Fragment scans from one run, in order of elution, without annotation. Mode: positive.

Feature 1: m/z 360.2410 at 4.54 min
mz,intensity
266.246,20
278.247,54
279.250,13
280.262,17
296.258,100
297.261,16
314.267,56
324.255,12
342.264,64
343.268,15

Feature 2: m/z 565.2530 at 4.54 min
mz,intensity
337.192,69
367.167,88
422.095,87
487.200,100
495.292,93
505.216,74
526.197,95
527.305,80
547.292,72
547.364,93

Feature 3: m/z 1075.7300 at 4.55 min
mz,intensity
364.183,42
364.196,52
365.189,29
463.256,100
521.284,37
538.285,77
577.300,30
595.305,46
708.382,37
892.449,58

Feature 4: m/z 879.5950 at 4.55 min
mz,intensity
133.085,59
151.080,51
345.079,69
643.718,67
655.069,73
695.287,100
703.143,59
766.393,54
793.404,51
804.288,49

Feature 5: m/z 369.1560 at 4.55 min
mz,intensity
327.095,16
327.121,14
329.133,84
329.172,19
330.144,17
331.134,23
333.166,30
351.174,100
352.174,16
353.183,27

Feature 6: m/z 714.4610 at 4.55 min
mz,intensity
227.037,42
349.148,96
366.162,34
367.152,91
368.156,36
383.145,34
384.154,49
385.155,100
385.179,50
387.156,77

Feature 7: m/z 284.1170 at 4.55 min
mz,intensity
185.131,20
202.032,20
223.148,26
225.072,27
225.163,32
227.097,20
239.180,40
243.082,100
243.121,45
266.248,24

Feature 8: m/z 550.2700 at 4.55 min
mz,intensity
344.109,50
345.112,34
434.197,29
494.168,55
509.230,38
509.256,80
512.179,100
513.198,29
513.295,36
533.288,32

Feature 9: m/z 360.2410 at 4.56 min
mz,intensity
266.245,17
278.248,41
280.266,21
296.258,100
314.267,64
315.274,21
317.173,18
342.264,64
343.263,21
346.162,29

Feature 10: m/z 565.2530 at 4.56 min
mz,intensity
254.094,34
333.164,41
347.157,32
354.223,60
355.059,41
385.140,32
487.208,100
505.212,82
524.213,39
547.210,64

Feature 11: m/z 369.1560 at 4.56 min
mz,intensity
329.120,12
329.139,16
329.150,8
329.171,8
330.138,6
331.188,18
333.164,31
334.168,6
351.174,100
352.177,16

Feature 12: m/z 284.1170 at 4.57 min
mz,intensity
137.097,5
195.059,21
197.133,7
213.070,13
225.070,58
226.072,6
227.083,11
243.081,100
244.082,19
266.252,5

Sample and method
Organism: Lecanicillium psalliotae
Acquired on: Xevo TQ MS
Strain: H35
Medium: white rice
Title: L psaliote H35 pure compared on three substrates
